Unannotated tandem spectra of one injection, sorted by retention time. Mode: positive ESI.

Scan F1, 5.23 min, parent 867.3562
Mass	Intensity
582.4016	32
581.0930	31
456.1715	37
455.1667	238
454.1679	336
453.4393	30
453.1643	999
453.0849	32
437.1938	59
435.4682	31
415.0578	32
351.0480	47
347.0654	34
335.1809	33
332.3700	34
298.7984	30
266.7373	43
185.0112	35

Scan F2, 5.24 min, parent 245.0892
Mass	Intensity
237.0373	300
226.1578	285
221.0328	255
215.0315	323
172.0770	383
147.9735	353
140.9098	248
140.0346	458
135.0927	421
127.0284	278
124.9941	270
122.9464	376
110.9768	571
107.0848	293
105.0714	999
103.0537	285
95.0833	330
91.0522	376

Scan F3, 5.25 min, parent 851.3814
Mass	Intensity
807.9732	31
717.0898	31
650.7886	36
439.1963	113
438.1952	288
437.1927	999
436.7532	29
422.0990	31
409.7310	31
388.0128	33
385.0115	33
357.7292	29
305.3333	29
287.2998	30
239.1630	32
195.2475	33
183.0754	32
105.0353	28

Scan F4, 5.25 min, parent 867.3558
Mass	Intensity
747.0850	108
721.7451	96
712.3381	92
619.8667	112
609.2139	119
586.9070	87
509.1158	112
483.7469	82
457.2199	82
456.4499	85
456.1655	195
455.1665	335
454.1658	539
453.1608	999
437.2243	204
352.1943	119
302.9382	92
264.8362	101

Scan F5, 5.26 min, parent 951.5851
Mass	Intensity
889.1935	114
815.0728	116
586.6996	119
564.8600	108
537.4016	108
527.3024	185
512.8232	159
490.8118	119
438.2163	150
437.1961	999
437.1151	125
437.0194	145
433.7551	119
387.2644	139
382.1269	108
360.3202	119
317.1736	125
267.0270	116

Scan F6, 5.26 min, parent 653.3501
Mass	Intensity
649.4082	267
638.3879	242
596.1141	267
558.1015	293
540.0526	305
533.9321	223
512.6880	242
438.1815	305
437.2008	999
435.9923	305
416.8079	267
399.8162	223
381.0577	267
360.1426	235
297.9221	274
243.9516	248
208.9376	267
188.0479	235

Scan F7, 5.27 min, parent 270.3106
Mass	Intensity
255.1177	308
252.1142	301
225.1208	272
196.0272	323
187.0994	279
184.1139	360
182.0832	235
172.1011	294
171.1207	375
169.0700	323
159.1901	308
159.0195	272
158.1908	999
156.1709	331
148.0777	228
134.0609	323
124.0172	257
116.0029	338

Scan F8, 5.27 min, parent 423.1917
Mass	Intensity
404.1344	679
347.1811	679
318.8883	547
302.1249	641
296.2139	905
295.2042	792
293.1900	999
283.2659	830
263.1031	565
246.1578	641
224.9924	754
221.2020	735
198.1144	773
194.1035	830
186.0826	773
149.1307	584
136.1082	830
83.0604	848

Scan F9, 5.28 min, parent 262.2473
Mass	Intensity
262.2466	999
243.1318	365
214.1165	321
204.1750	295
200.1085	348
195.0725	382
185.1037	408
180.9221	452
174.9985	452
156.9130	408
149.0578	348
125.0117	460
121.0341	434
120.0769	487
107.0707	382
106.0681	295
96.1013	374
68.8911	460

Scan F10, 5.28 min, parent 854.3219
Mass	Intensity
671.8615	437
490.3097	427
438.1947	687
437.1935	999
369.1621	458
345.1684	541
318.0997	448
313.1809	427
281.1560	458
256.8834	572
245.9424	500
243.1039	458
237.1237	500
235.1539	593
226.1643	500
160.0702	458
105.0640	500
105.0293	448

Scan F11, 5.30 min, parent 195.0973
Mass	Intensity
168.0723	301
163.0401	276
151.0627	422
149.0609	413
147.0017	388
141.0707	465
139.0426	327
136.0663	258
134.0607	319
131.0793	146
123.0768	233
122.0345	233
121.0255	999
95.0491	439
90.9070	336
61.0725	344
52.9196	301

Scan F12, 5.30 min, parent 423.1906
Mass	Intensity
421.2080	312
420.3302	318
343.3345	329
311.2920	283
309.1395	219
306.0850	225
295.1971	266
285.1581	277
284.1876	219
281.2292	283
280.2209	404
270.2109	260
250.2150	225
213.1388	479
204.8779	260
177.9359	237
171.0242	254
136.1150	999

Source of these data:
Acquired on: maXis
Sample: extract: methanol; run type: standard; dose: 10 µM
Dataset: NIH Pharmacologically Active Library
